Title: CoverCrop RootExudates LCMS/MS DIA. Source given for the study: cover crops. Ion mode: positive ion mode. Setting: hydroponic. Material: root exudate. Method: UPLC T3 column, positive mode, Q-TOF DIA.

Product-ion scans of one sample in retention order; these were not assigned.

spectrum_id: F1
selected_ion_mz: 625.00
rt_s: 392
mz_values: [114.0915, 149.0235, 207.0654, 211.1121, 254.1903, 265.1073, 270.2216, 280.2062, 461.1417, 462.1453]
intensity_values: [26, 33, 42, 61, 16, 59, 20, 75, 100, 20]

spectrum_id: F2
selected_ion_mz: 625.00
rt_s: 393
mz_values: [114.0915, 149.0238, 207.0656, 211.1121, 265.1072, 270.2218, 280.2061, 461.1417, 462.1454, 493.2411]
intensity_values: [20, 29, 38, 61, 57, 14, 46, 100, 22, 19]

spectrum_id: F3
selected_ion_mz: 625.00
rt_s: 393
mz_values: [114.0921, 149.0234, 207.0656, 211.1121, 265.1072, 280.2064, 380.2583, 461.1418, 462.1458, 493.2413]
intensity_values: [18, 24, 33, 70, 54, 29, 50, 100, 21, 20]

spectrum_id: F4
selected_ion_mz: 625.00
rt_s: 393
mz_values: [114.0917, 149.0238, 207.0656, 211.1122, 265.1074, 280.2061, 380.2582, 381.2616, 461.1417, 462.1455]
intensity_values: [8, 9, 13, 33, 22, 13, 100, 27, 39, 8]

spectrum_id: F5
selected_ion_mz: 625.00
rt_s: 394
mz_values: [114.0915, 149.0235, 207.0657, 211.1122, 265.1075, 280.2064, 353.1725, 380.2584, 381.2617, 461.1414]
intensity_values: [6, 6, 9, 24, 14, 20, 6, 100, 25, 26]

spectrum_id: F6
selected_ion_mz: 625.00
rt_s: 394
mz_values: [114.0916, 207.0658, 211.1124, 265.1075, 280.2061, 353.1726, 380.2581, 381.2622, 382.2673, 461.1415]
intensity_values: [2, 3, 7, 5, 11, 3, 100, 24, 3, 8]

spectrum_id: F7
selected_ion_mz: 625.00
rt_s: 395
mz_values: [114.0915, 149.0234, 207.0657, 265.1074, 280.2062, 282.2223, 380.2588, 381.2617, 461.1417, 620.4243]
intensity_values: [3, 3, 5, 7, 5, 5, 100, 23, 13, 8]

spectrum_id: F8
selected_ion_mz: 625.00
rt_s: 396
mz_values: [114.0917, 149.0236, 207.0655, 265.1073, 282.2225, 380.2584, 381.2617, 461.1418, 620.4244, 621.4279]
intensity_values: [16, 14, 20, 35, 31, 100, 26, 64, 41, 14]

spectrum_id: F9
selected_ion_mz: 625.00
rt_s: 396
mz_values: [114.0916, 149.0235, 207.0653, 265.1074, 282.2226, 380.2583, 461.1416, 462.1456, 620.4241, 621.4280]
intensity_values: [26, 22, 29, 56, 46, 56, 100, 21, 55, 19]

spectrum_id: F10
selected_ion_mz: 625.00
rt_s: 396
mz_values: [114.0916, 149.0235, 207.0657, 236.1437, 252.1748, 265.1075, 282.2227, 380.2588, 461.1417, 620.4238]
intensity_values: [29, 22, 31, 21, 22, 56, 36, 23, 100, 41]

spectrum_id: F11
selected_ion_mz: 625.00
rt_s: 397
mz_values: [114.0915, 149.0235, 207.0654, 236.1434, 252.1750, 265.1073, 266.1949, 282.2225, 461.1417, 620.4230]
intensity_values: [39, 26, 35, 37, 31, 56, 22, 27, 100, 33]

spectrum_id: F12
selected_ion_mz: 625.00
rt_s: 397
mz_values: [114.0915, 149.0236, 207.0657, 236.1434, 252.1751, 265.1072, 266.1928, 272.2376, 461.1417, 620.4235]
intensity_values: [52, 31, 39, 48, 33, 56, 35, 27, 100, 68]

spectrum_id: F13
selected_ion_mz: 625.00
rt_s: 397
mz_values: [114.0914, 207.0657, 236.1433, 265.1074, 266.1935, 280.2057, 397.3056, 461.1414, 620.4240, 621.4275]
intensity_values: [32, 21, 24, 30, 30, 21, 17, 50, 100, 36]

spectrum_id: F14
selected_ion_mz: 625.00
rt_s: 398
mz_values: [114.0915, 207.0657, 265.1076, 266.1938, 280.2062, 397.3071, 461.1421, 598.4427, 620.4242, 621.4276]
intensity_values: [22, 12, 19, 23, 47, 16, 33, 16, 100, 33]

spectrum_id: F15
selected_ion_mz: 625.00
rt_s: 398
mz_values: [114.0917, 265.1073, 266.1953, 280.2060, 281.2093, 312.1959, 461.1419, 507.3403, 620.4241, 621.4277]
intensity_values: [19, 16, 23, 100, 21, 17, 31, 22, 82, 27]

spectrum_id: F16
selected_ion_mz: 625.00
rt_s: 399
mz_values: [114.0919, 265.1078, 266.1992, 280.2065, 281.2098, 312.1964, 461.1425, 507.3400, 620.4247, 621.4276]
intensity_values: [12, 12, 17, 100, 22, 22, 23, 28, 35, 12]

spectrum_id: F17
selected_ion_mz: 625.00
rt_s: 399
mz_values: [114.0915, 265.1075, 266.2016, 280.2064, 281.2093, 284.2307, 312.1962, 461.1418, 507.3404, 620.4246]
intensity_values: [12, 13, 16, 100, 21, 10, 30, 24, 35, 19]

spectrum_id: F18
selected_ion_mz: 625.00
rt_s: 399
mz_values: [114.0916, 157.1010, 163.0574, 265.1073, 266.2010, 280.2060, 281.2085, 312.1960, 461.1416, 507.3400]
intensity_values: [18, 19, 20, 18, 21, 100, 22, 42, 31, 41]

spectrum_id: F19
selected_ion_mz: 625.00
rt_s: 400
mz_values: [114.0916, 157.1010, 161.0423, 162.0498, 163.0573, 177.0731, 280.2059, 312.1960, 461.1418, 507.3399]
intensity_values: [31, 49, 32, 36, 46, 36, 100, 51, 46, 44]

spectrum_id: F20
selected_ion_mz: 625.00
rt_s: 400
mz_values: [114.0916, 147.0266, 157.1013, 161.0424, 162.0494, 163.0576, 177.0732, 280.2062, 366.2790, 447.2924]
intensity_values: [68, 64, 100, 64, 73, 96, 80, 96, 61, 61]

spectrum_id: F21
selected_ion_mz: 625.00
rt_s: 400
mz_values: [114.0916, 157.1013, 161.0425, 162.0494, 163.0576, 177.0731, 240.2324, 272.2372, 447.2924, 557.2202]
intensity_values: [72, 100, 65, 71, 94, 77, 94, 70, 91, 68]

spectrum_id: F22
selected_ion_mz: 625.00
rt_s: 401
mz_values: [114.0915, 157.1010, 162.0495, 163.0576, 177.0737, 211.1119, 240.2323, 272.2375, 447.2927, 557.2214]
intensity_values: [64, 77, 57, 77, 60, 57, 78, 64, 100, 85]

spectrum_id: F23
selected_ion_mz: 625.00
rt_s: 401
mz_values: [114.0918, 157.1010, 163.0573, 177.0732, 211.1126, 240.2322, 272.2375, 282.2218, 447.2926, 557.2201]
intensity_values: [55, 63, 61, 47, 48, 45, 53, 58, 100, 65]

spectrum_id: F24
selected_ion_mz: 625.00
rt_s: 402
mz_values: [114.0915, 157.1007, 161.0426, 162.0499, 163.0574, 177.0735, 272.2377, 282.2221, 447.2924, 557.2216]
intensity_values: [43, 47, 30, 35, 50, 36, 39, 57, 100, 37]

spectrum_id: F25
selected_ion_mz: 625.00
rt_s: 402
mz_values: [114.0914, 157.1012, 163.0575, 248.1436, 272.2376, 282.2224, 284.2358, 353.1730, 447.2928, 448.2968]
intensity_values: [38, 34, 30, 22, 30, 45, 22, 23, 100, 23]

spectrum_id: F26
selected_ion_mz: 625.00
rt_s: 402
mz_values: [114.0914, 266.1949, 272.2374, 282.2216, 284.2359, 353.1721, 407.1105, 418.3309, 447.2923, 448.2967]
intensity_values: [35, 21, 24, 23, 21, 47, 56, 23, 100, 22]

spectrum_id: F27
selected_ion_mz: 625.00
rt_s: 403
mz_values: [114.0915, 272.2370, 284.2358, 325.0332, 353.1724, 401.0945, 407.1108, 418.3312, 447.2926, 448.2961]
intensity_values: [32, 22, 19, 16, 65, 18, 94, 25, 100, 22]

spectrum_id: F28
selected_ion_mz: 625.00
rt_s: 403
mz_values: [114.0916, 272.2373, 284.2361, 325.0327, 353.1723, 401.0943, 407.1107, 437.2792, 447.2923, 448.2951]
intensity_values: [30, 20, 19, 19, 76, 22, 99, 21, 100, 22]

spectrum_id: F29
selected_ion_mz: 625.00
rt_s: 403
mz_values: [114.0914, 266.1930, 268.2075, 272.2367, 353.1722, 401.0942, 407.1106, 437.2793, 447.2924, 448.2959]
intensity_values: [26, 18, 20, 18, 75, 17, 83, 30, 100, 21]

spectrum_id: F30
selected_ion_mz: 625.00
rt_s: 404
mz_values: [114.0918, 266.1937, 268.2065, 272.2377, 284.2357, 353.1727, 407.1111, 437.2798, 447.2927, 448.2961]
intensity_values: [24, 21, 22, 18, 16, 65, 68, 26, 100, 21]

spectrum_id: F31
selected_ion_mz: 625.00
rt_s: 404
mz_values: [114.0914, 266.1936, 268.2067, 272.2373, 284.2364, 353.1722, 407.1111, 437.2795, 447.2920, 448.2953]
intensity_values: [23, 22, 25, 19, 18, 47, 48, 15, 100, 23]

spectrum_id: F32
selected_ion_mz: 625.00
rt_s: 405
mz_values: [114.0916, 266.1925, 268.2065, 272.2378, 284.2360, 287.1732, 353.1723, 407.1116, 447.2926, 448.2955]
intensity_values: [21, 21, 24, 21, 18, 35, 23, 28, 100, 20]

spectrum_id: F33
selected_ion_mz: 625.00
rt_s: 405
mz_values: [114.0916, 266.1929, 268.2067, 272.2373, 284.2365, 287.1734, 288.1762, 331.2358, 447.2926, 448.2957]
intensity_values: [21, 21, 20, 22, 17, 79, 14, 16, 100, 21]

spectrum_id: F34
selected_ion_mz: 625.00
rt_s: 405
mz_values: [114.0916, 266.1931, 268.2071, 272.2376, 284.2364, 287.1732, 288.1765, 331.2354, 447.2928, 448.2959]
intensity_values: [17, 16, 17, 20, 16, 100, 17, 10, 85, 17]

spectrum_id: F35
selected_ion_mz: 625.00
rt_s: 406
mz_values: [114.0918, 265.1071, 266.1935, 272.2373, 284.2366, 287.1732, 288.1765, 447.2925, 448.2961, 511.1575]
intensity_values: [17, 14, 16, 17, 15, 100, 16, 69, 16, 24]

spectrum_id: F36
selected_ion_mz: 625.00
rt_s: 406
mz_values: [114.0917, 149.0236, 207.0659, 265.1077, 272.2380, 287.1733, 353.1729, 447.2932, 511.1575, 512.1607]
intensity_values: [16, 25, 19, 45, 17, 73, 16, 55, 100, 26]

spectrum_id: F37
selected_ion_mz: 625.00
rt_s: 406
mz_values: [149.0240, 197.0969, 207.0658, 265.1081, 285.1859, 287.1743, 353.1730, 447.2941, 511.1589, 512.1627]
intensity_values: [19, 7, 15, 42, 8, 16, 9, 16, 100, 25]

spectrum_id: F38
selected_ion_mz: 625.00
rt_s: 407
mz_values: [149.0234, 197.0966, 207.0656, 265.1075, 266.1110, 285.1854, 447.2926, 511.1580, 512.1610, 513.1638]
intensity_values: [23, 4, 16, 44, 7, 4, 8, 100, 28, 5]

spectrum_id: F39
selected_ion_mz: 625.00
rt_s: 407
mz_values: [149.0236, 207.0653, 265.1075, 266.1111, 447.2928, 511.1581, 511.3864, 512.1609, 513.1639, 527.1310]
intensity_values: [24, 16, 45, 7, 5, 100, 4, 29, 5, 4]

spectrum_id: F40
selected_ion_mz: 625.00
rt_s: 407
mz_values: [149.0238, 207.0658, 265.1076, 266.1107, 287.0898, 447.2922, 511.1575, 512.1623, 513.1666, 527.1320]
intensity_values: [23, 16, 43, 6, 4, 3, 100, 23, 4, 5]

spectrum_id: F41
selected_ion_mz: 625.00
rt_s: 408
mz_values: [149.0235, 207.0654, 265.1074, 266.1108, 272.2373, 287.0894, 511.1575, 512.1613, 513.1693, 527.1311]
intensity_values: [19, 13, 35, 5, 2, 3, 100, 20, 4, 4]

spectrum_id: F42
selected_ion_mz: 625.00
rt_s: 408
mz_values: [149.0236, 207.0656, 265.1074, 266.1110, 287.0893, 511.1579, 511.3858, 512.1611, 513.1634, 527.1315]
intensity_values: [23, 18, 43, 7, 4, 100, 4, 29, 5, 5]

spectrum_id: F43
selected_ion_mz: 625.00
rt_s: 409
mz_values: [149.0237, 207.0656, 265.1075, 266.1110, 272.2378, 511.1581, 511.3862, 512.1614, 513.1637, 527.1321]
intensity_values: [22, 21, 39, 6, 4, 100, 4, 27, 5, 5]

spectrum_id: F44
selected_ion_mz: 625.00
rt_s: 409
mz_values: [149.0235, 207.0655, 265.1073, 266.1107, 305.1006, 453.1153, 511.1577, 512.1608, 513.1638, 527.1315]
intensity_values: [22, 24, 35, 5, 4, 5, 100, 27, 5, 5]

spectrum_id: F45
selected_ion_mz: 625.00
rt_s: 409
mz_values: [149.0234, 207.0655, 265.1074, 266.1111, 305.1001, 453.1152, 511.1576, 512.1604, 513.1631, 527.1309]
intensity_values: [23, 26, 36, 5, 5, 6, 100, 29, 5, 5]

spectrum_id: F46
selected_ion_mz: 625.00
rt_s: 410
mz_values: [149.0236, 207.0655, 265.1075, 266.1107, 305.0995, 453.1154, 511.1580, 512.1635, 513.1608, 527.1313]
intensity_values: [23, 26, 34, 5, 5, 6, 100, 23, 4, 5]

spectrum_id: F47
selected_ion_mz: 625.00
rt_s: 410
mz_values: [149.0235, 207.0655, 265.1073, 266.1109, 305.0997, 453.1151, 511.1577, 512.1606, 513.1631, 527.1314]
intensity_values: [24, 28, 36, 5, 5, 7, 100, 30, 5, 5]

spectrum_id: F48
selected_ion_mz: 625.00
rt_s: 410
mz_values: [149.0235, 207.0655, 265.1074, 266.1110, 305.1000, 453.1153, 511.1579, 512.1609, 513.1635, 527.1312]
intensity_values: [22, 27, 32, 5, 5, 6, 100, 28, 5, 5]

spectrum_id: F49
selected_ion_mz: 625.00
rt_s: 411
mz_values: [149.0236, 207.0656, 265.1074, 266.1918, 272.2375, 284.2370, 305.0998, 453.1162, 511.1577, 512.1608]
intensity_values: [20, 26, 30, 5, 5, 5, 5, 7, 100, 27]

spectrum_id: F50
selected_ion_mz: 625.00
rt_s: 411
mz_values: [149.0233, 207.0655, 265.1074, 272.2371, 274.2743, 284.2369, 327.1419, 453.1152, 511.1571, 512.1607]
intensity_values: [21, 29, 28, 6, 10, 6, 6, 8, 100, 26]

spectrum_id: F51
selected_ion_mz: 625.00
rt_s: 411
mz_values: [149.0232, 207.0652, 265.1071, 272.2375, 274.2741, 275.2779, 327.1414, 453.1153, 511.1572, 512.1608]
intensity_values: [28, 33, 29, 6, 32, 6, 9, 16, 100, 26]

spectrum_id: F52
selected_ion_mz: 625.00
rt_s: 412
mz_values: [149.0233, 207.0652, 265.1071, 274.2743, 297.0391, 327.1415, 355.0809, 453.1150, 511.1571, 512.1605]
intensity_values: [42, 41, 33, 52, 13, 16, 10, 32, 100, 25]

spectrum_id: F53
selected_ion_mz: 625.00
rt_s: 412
mz_values: [149.0234, 207.0653, 265.1073, 274.2743, 297.0393, 327.1414, 355.0809, 453.1151, 511.1570, 512.1605]
intensity_values: [63, 51, 37, 60, 28, 34, 22, 62, 100, 26]

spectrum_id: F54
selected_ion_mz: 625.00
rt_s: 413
mz_values: [149.0234, 189.0549, 207.0653, 265.1071, 274.2742, 297.0393, 327.1415, 355.0812, 453.1150, 511.1571]
intensity_values: [92, 29, 64, 39, 51, 47, 64, 37, 100, 92]

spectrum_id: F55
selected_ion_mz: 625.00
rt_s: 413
mz_values: [149.0233, 189.0545, 207.0650, 265.1070, 274.2740, 297.0392, 327.1414, 355.0809, 453.1150, 511.1568]
intensity_values: [82, 27, 53, 26, 24, 47, 72, 38, 100, 50]

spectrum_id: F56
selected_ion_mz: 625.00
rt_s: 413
mz_values: [149.0233, 189.0546, 207.0650, 297.0391, 327.1416, 355.0808, 413.1232, 453.1150, 454.1183, 511.1571]
intensity_values: [77, 24, 46, 44, 78, 36, 23, 100, 23, 27]

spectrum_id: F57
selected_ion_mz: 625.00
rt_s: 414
mz_values: [149.0235, 189.0551, 207.0654, 297.0396, 327.1418, 349.1233, 355.0814, 413.1231, 453.1153, 511.1575]
intensity_values: [78, 25, 50, 45, 100, 25, 37, 23, 100, 24]

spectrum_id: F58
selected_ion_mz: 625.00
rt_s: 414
mz_values: [149.0234, 189.0547, 207.0652, 297.0392, 327.1415, 328.1449, 349.1232, 355.0809, 453.1148, 511.1571]
intensity_values: [48, 14, 35, 25, 100, 16, 23, 21, 58, 25]

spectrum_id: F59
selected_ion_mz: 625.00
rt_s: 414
mz_values: [149.0234, 207.0652, 265.1072, 297.0393, 327.1422, 328.1447, 349.1230, 355.0811, 453.1147, 511.1569]
intensity_values: [25, 23, 9, 11, 100, 20, 29, 9, 26, 25]

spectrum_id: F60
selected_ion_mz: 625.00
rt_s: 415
mz_values: [149.0234, 207.0649, 271.0789, 281.1363, 297.0394, 327.1426, 328.1446, 349.1231, 453.1146, 511.1571]
intensity_values: [17, 17, 7, 7, 7, 100, 24, 38, 15, 19]

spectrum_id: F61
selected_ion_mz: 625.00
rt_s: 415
mz_values: [149.0233, 207.0646, 281.1361, 297.0392, 324.1325, 327.1428, 328.1444, 349.1230, 453.1145, 511.1570]
intensity_values: [17, 15, 10, 8, 9, 100, 26, 44, 16, 13]

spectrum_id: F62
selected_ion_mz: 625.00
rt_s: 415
mz_values: [149.0232, 207.0643, 281.1357, 297.0391, 324.1327, 327.1425, 328.1445, 349.1228, 355.0804, 453.1145]
intensity_values: [19, 14, 11, 10, 10, 100, 25, 46, 8, 18]

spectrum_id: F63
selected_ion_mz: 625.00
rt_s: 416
mz_values: [149.0234, 207.0644, 281.1360, 297.0393, 324.1328, 327.1427, 328.1446, 349.1231, 355.0809, 453.1147]
intensity_values: [20, 16, 13, 11, 9, 100, 24, 50, 9, 20]

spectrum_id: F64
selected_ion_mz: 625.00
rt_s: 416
mz_values: [149.0233, 207.0643, 281.1362, 297.0393, 324.1329, 327.1425, 328.1446, 349.1231, 355.0805, 453.1148]
intensity_values: [18, 15, 14, 10, 7, 100, 22, 46, 8, 21]

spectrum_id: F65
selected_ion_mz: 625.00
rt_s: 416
mz_values: [149.0234, 207.0643, 281.1357, 297.0393, 327.1419, 328.1447, 349.1232, 350.1264, 355.0812, 453.1147]
intensity_values: [17, 14, 14, 8, 100, 20, 42, 6, 7, 21]

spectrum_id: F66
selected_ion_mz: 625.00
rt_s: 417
mz_values: [149.0234, 207.0647, 281.1357, 297.0392, 327.1417, 328.1448, 349.1230, 355.0811, 453.1148, 454.1182]
intensity_values: [22, 16, 13, 9, 100, 17, 35, 8, 27, 6]

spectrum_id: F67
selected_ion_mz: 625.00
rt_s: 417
mz_values: [149.0235, 207.0650, 281.1365, 297.0392, 327.1412, 328.1446, 349.1236, 355.0811, 453.1150, 454.1184]
intensity_values: [42, 27, 13, 17, 100, 14, 33, 15, 55, 12]

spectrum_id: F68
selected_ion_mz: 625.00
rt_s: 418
mz_values: [149.0233, 207.0650, 225.1960, 284.2365, 297.0391, 327.1414, 349.1235, 355.0812, 453.1149, 454.1190]
intensity_values: [74, 44, 26, 19, 30, 77, 27, 26, 100, 22]

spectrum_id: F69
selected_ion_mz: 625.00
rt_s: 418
mz_values: [100.1123, 143.1177, 149.0234, 207.0649, 225.1962, 268.2058, 284.2370, 297.0392, 327.1416, 453.1149]
intensity_values: [50, 36, 74, 46, 100, 33, 29, 28, 43, 94]

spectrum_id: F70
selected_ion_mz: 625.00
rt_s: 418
mz_values: [83.0856, 100.1122, 143.1177, 149.0236, 207.0654, 225.1963, 226.1995, 268.2063, 284.2369, 453.1153]
intensity_values: [15, 47, 33, 24, 16, 100, 16, 20, 17, 25]

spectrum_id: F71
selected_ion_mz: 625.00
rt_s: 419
mz_values: [83.0859, 84.0816, 100.1122, 143.1177, 225.1961, 226.1992, 268.2060, 272.2369, 284.2369, 339.1569]
intensity_values: [14, 12, 45, 32, 100, 15, 15, 9, 13, 12]

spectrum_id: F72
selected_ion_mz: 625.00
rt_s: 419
mz_values: [83.0858, 100.1124, 143.1180, 225.1964, 226.1996, 247.1776, 268.2063, 272.2377, 284.2368, 339.1566]
intensity_values: [14, 47, 33, 100, 15, 9, 16, 10, 13, 13]

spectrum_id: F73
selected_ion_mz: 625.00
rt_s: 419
mz_values: [83.0859, 100.1124, 143.1179, 225.1964, 226.1996, 254.1910, 268.2063, 272.2379, 284.2370, 339.1571]
intensity_values: [14, 46, 32, 100, 15, 11, 18, 13, 18, 13]

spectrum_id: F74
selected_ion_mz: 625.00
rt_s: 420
mz_values: [83.0858, 100.1122, 143.1178, 225.1963, 254.1916, 266.1927, 268.2061, 272.2379, 284.2368, 521.3564]
intensity_values: [16, 50, 34, 100, 17, 20, 30, 23, 33, 18]

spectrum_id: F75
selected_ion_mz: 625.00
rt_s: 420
mz_values: [100.1124, 207.0655, 225.1965, 266.1917, 268.2056, 272.2381, 284.2362, 286.2526, 451.2942, 521.3593]
intensity_values: [50, 37, 100, 41, 51, 46, 61, 35, 54, 42]

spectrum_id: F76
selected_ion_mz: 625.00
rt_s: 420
mz_values: [207.0659, 225.1966, 266.1920, 268.2065, 272.2379, 280.2060, 282.2224, 284.2369, 286.2523, 451.2949]
intensity_values: [53, 61, 61, 67, 68, 48, 48, 100, 55, 87]

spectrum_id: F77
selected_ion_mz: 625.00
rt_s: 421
mz_values: [207.0659, 252.1749, 266.1917, 268.2058, 272.2385, 280.2059, 282.2224, 284.2371, 286.2530, 451.2950]
intensity_values: [60, 57, 59, 75, 70, 54, 72, 100, 65, 72]

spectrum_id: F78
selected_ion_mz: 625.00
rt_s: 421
mz_values: [116.0704, 207.0656, 252.1747, 266.1922, 268.2067, 270.2408, 272.2391, 282.2217, 284.2374, 286.2530]
intensity_values: [70, 43, 50, 45, 53, 100, 56, 55, 72, 52]

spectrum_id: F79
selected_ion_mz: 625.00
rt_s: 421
mz_values: [116.0707, 252.1751, 268.2063, 270.2425, 271.2458, 272.2386, 282.2223, 284.2371, 286.2528, 330.2641]
intensity_values: [71, 13, 14, 100, 18, 14, 12, 17, 11, 50]

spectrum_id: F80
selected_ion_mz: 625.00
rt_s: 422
mz_values: [116.0709, 252.1750, 268.2066, 270.2429, 271.2460, 272.2407, 284.2370, 286.2528, 330.2641, 331.2676]
intensity_values: [67, 5, 6, 100, 17, 7, 7, 5, 49, 10]

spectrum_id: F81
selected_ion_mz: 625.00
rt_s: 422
mz_values: [116.0709, 117.0733, 266.1911, 268.2066, 270.2430, 271.2462, 272.2415, 284.2375, 330.2643, 331.2676]
intensity_values: [70, 5, 4, 4, 100, 18, 6, 5, 51, 10]

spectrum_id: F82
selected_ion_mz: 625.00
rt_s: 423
mz_values: [116.0707, 117.0728, 266.1914, 268.2059, 270.2428, 271.2461, 272.2409, 284.2367, 330.2639, 331.2671]
intensity_values: [66, 4, 4, 5, 100, 18, 5, 5, 51, 9]

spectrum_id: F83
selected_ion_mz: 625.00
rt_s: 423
mz_values: [116.0706, 240.2325, 268.2066, 270.2428, 271.2458, 330.2639, 331.2672, 353.1725, 429.1880, 445.2697]
intensity_values: [63, 38, 7, 100, 17, 48, 9, 13, 8, 7]

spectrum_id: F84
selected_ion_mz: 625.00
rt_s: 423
mz_values: [116.0707, 206.0458, 240.2325, 241.2358, 270.2425, 330.2641, 353.1727, 423.2883, 445.2699, 451.2946]
intensity_values: [19, 5, 100, 17, 30, 14, 14, 10, 16, 5]

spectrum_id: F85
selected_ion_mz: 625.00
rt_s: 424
mz_values: [116.0703, 206.0459, 240.2325, 241.2315, 270.2420, 353.1725, 378.2787, 423.2882, 445.2697, 446.2728]
intensity_values: [7, 11, 100, 10, 11, 15, 6, 23, 30, 7]

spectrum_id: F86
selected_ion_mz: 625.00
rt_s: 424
mz_values: [206.0460, 240.2324, 241.2359, 353.1725, 378.2789, 423.2882, 424.2915, 445.2700, 446.2726, 461.2396]
intensity_values: [7, 100, 14, 6, 3, 14, 3, 17, 4, 3]

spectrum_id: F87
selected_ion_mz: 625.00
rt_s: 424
mz_values: [206.0461, 240.2324, 241.2352, 307.2723, 353.1725, 378.2789, 423.2889, 424.2919, 445.2702, 446.2736]
intensity_values: [5, 100, 14, 2, 3, 2, 10, 2, 12, 3]

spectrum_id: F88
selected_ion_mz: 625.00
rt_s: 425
mz_values: [240.2325, 241.2358, 265.1069, 268.2067, 284.2371, 286.2532, 423.2886, 445.2697, 451.2949, 509.1422]
intensity_values: [100, 17, 6, 5, 5, 5, 8, 13, 15, 9]

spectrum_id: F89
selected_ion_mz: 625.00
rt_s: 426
mz_values: [240.2326, 241.2357, 265.1072, 284.2375, 286.2530, 309.1313, 366.2032, 445.2692, 451.2951, 509.1423]
intensity_values: [100, 15, 15, 14, 14, 17, 13, 13, 47, 27]

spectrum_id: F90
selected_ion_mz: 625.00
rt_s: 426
mz_values: [222.1284, 240.2324, 265.1072, 284.2372, 286.2535, 309.1313, 351.1566, 451.2958, 481.3057, 509.1419]
intensity_values: [35, 85, 32, 32, 41, 61, 28, 100, 29, 57]

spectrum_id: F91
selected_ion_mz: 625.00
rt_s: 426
mz_values: [222.1273, 240.2318, 265.1065, 284.2367, 286.2527, 309.1308, 351.1569, 451.2941, 509.1414, 587.1725]
intensity_values: [62, 49, 39, 47, 65, 100, 91, 83, 67, 45]

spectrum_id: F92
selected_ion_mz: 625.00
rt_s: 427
mz_values: [222.1276, 236.1433, 284.2363, 286.2530, 309.1312, 339.1573, 351.1565, 509.1405, 565.1898, 587.1719]
intensity_values: [47, 32, 28, 46, 55, 45, 100, 28, 31, 41]

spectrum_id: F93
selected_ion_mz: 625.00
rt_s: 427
mz_values: [222.1274, 236.1431, 284.2365, 286.2523, 309.1311, 339.1564, 351.1563, 353.1728, 485.2785, 587.1722]
intensity_values: [25, 24, 20, 30, 23, 35, 100, 21, 24, 25]

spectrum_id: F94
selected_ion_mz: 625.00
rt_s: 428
mz_values: [222.1273, 236.1434, 265.1074, 284.2365, 286.2529, 339.1565, 351.1565, 352.1596, 353.1730, 485.2792]
intensity_values: [18, 20, 16, 16, 25, 31, 100, 18, 18, 22]

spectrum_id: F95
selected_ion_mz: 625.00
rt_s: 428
mz_values: [207.0660, 227.1072, 265.1076, 268.2062, 286.2533, 339.1559, 351.1566, 352.1599, 353.1725, 485.2795]
intensity_values: [18, 30, 17, 17, 28, 26, 100, 19, 20, 20]

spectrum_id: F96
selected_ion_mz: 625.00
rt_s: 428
mz_values: [207.0656, 227.1067, 265.1082, 268.2059, 284.2367, 286.2526, 339.1573, 351.1567, 353.1725, 359.2199]
intensity_values: [22, 76, 25, 24, 23, 35, 23, 100, 23, 26]

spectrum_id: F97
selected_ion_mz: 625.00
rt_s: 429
mz_values: [227.1068, 284.2368, 286.2534, 298.2530, 319.1311, 351.1572, 359.2187, 378.2787, 532.2843, 539.2751]
intensity_values: [100, 25, 39, 23, 23, 62, 28, 40, 25, 29]

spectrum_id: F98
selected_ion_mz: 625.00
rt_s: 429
mz_values: [227.1070, 254.1905, 268.2067, 284.2367, 286.2533, 298.2535, 319.1307, 351.1567, 378.2791, 539.2746]
intensity_values: [100, 24, 25, 26, 41, 23, 48, 32, 51, 24]

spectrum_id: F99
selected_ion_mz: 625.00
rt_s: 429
mz_values: [227.1065, 254.1905, 265.1075, 268.2066, 280.2059, 284.2366, 286.2525, 298.2527, 319.1307, 378.2791]
intensity_values: [100, 40, 28, 33, 28, 36, 51, 27, 84, 61]

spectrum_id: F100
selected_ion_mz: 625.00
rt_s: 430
mz_values: [227.1065, 254.1913, 268.2062, 280.2054, 284.2374, 286.2533, 298.2532, 319.1308, 378.2795, 435.2356]
intensity_values: [76, 51, 43, 32, 39, 54, 34, 100, 47, 48]

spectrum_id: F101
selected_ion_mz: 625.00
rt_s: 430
mz_values: [227.1069, 254.1907, 268.2065, 280.2063, 284.2378, 286.2526, 298.2530, 319.1306, 353.1682, 435.2353]
intensity_values: [65, 55, 53, 42, 46, 61, 47, 100, 44, 99]

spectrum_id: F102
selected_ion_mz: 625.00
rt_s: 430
mz_values: [227.1067, 254.1905, 268.2060, 280.2055, 284.2368, 286.2529, 298.2525, 319.1305, 353.1627, 435.2346]
intensity_values: [45, 36, 45, 34, 40, 58, 43, 54, 58, 100]

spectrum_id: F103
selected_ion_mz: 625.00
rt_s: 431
mz_values: [201.0467, 214.2532, 227.1072, 268.2063, 280.2063, 284.2372, 286.2526, 298.2531, 353.1609, 435.2350]
intensity_values: [34, 75, 53, 58, 41, 52, 74, 51, 100, 100]

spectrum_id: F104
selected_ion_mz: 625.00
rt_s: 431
mz_values: [214.2531, 227.1069, 268.2060, 284.2368, 286.2526, 298.2523, 313.1749, 353.1608, 421.2565, 435.2349]
intensity_values: [100, 20, 19, 19, 30, 20, 17, 48, 15, 23]

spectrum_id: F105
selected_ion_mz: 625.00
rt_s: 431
mz_values: [214.2529, 215.2563, 227.1063, 268.2060, 284.2362, 286.2529, 298.2529, 353.1601, 421.2563, 561.2860]
intensity_values: [100, 16, 10, 11, 10, 19, 11, 26, 9, 11]

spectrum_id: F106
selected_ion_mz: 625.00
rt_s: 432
mz_values: [214.2531, 215.2563, 227.1070, 268.2057, 284.2363, 286.2528, 298.2531, 331.1525, 353.1609, 561.2866]
intensity_values: [100, 16, 8, 7, 8, 16, 9, 7, 18, 9]

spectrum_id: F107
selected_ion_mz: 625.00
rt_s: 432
mz_values: [214.2532, 215.2570, 266.1911, 280.2066, 284.2374, 286.2529, 298.2529, 331.1519, 353.1629, 561.2889]
intensity_values: [100, 16, 9, 8, 9, 20, 12, 9, 14, 9]

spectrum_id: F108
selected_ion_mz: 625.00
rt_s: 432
mz_values: [214.2532, 215.2566, 266.1916, 268.2065, 280.2052, 284.2373, 286.2525, 298.2528, 513.2670, 519.1843]
intensity_values: [100, 17, 13, 13, 13, 15, 29, 23, 15, 13]

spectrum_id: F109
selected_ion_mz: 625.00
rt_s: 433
mz_values: [214.2533, 254.1911, 266.1917, 280.2071, 284.2371, 286.2534, 298.2531, 511.1579, 513.2681, 519.1848]
intensity_values: [100, 30, 22, 25, 25, 54, 42, 24, 49, 25]

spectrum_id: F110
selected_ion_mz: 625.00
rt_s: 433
mz_values: [214.2532, 254.1914, 268.2064, 280.2068, 284.2370, 286.2533, 298.2538, 511.1582, 513.2673, 519.1851]
intensity_values: [84, 68, 46, 45, 43, 97, 81, 47, 100, 46]

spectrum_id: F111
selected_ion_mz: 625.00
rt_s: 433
mz_values: [214.2538, 254.1906, 268.2065, 280.2061, 284.2375, 286.2529, 298.2526, 299.1846, 513.2676, 519.1849]
intensity_values: [52, 93, 56, 57, 50, 100, 76, 77, 88, 47]

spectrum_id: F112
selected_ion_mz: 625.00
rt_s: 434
mz_values: [228.1384, 254.1907, 268.2063, 279.0945, 280.2059, 284.2359, 286.2529, 298.2529, 299.1845, 513.2678]
intensity_values: [29, 75, 37, 32, 38, 30, 67, 50, 100, 41]

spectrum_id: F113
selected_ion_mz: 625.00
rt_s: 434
mz_values: [228.1386, 254.1900, 268.2068, 280.2064, 284.2375, 286.2529, 298.2532, 299.1854, 491.2377, 583.2991]
intensity_values: [20, 42, 22, 21, 20, 41, 30, 100, 24, 21]

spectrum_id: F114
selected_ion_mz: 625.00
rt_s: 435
mz_values: [172.1694, 228.2695, 236.1433, 254.1910, 268.2060, 286.2533, 298.2536, 299.1873, 491.2387, 583.3004]
intensity_values: [18, 20, 19, 40, 19, 37, 24, 100, 26, 19]

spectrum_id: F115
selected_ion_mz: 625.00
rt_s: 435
mz_values: [172.1695, 228.2690, 236.1438, 254.1904, 266.1917, 268.2062, 286.2525, 298.2525, 299.1880, 491.2386]
intensity_values: [28, 54, 27, 47, 17, 18, 39, 26, 100, 27]

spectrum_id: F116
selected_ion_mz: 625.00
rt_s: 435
mz_values: [172.1699, 228.2691, 236.1435, 254.1907, 266.1917, 284.2374, 286.2529, 298.2526, 299.1901, 491.2378]
intensity_values: [35, 100, 44, 67, 22, 22, 45, 34, 93, 21]

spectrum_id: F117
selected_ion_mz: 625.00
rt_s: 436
mz_values: [172.1699, 221.1207, 228.2692, 236.1435, 254.1911, 266.1912, 286.2531, 298.2532, 299.1909, 479.2599]
intensity_values: [23, 20, 100, 48, 60, 21, 41, 32, 48, 26]

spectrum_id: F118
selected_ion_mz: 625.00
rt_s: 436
mz_values: [228.2686, 236.1436, 242.2843, 254.1907, 286.2529, 298.2529, 299.1930, 479.2624, 511.1576, 569.2572]
intensity_values: [100, 65, 38, 60, 49, 40, 33, 45, 31, 30]
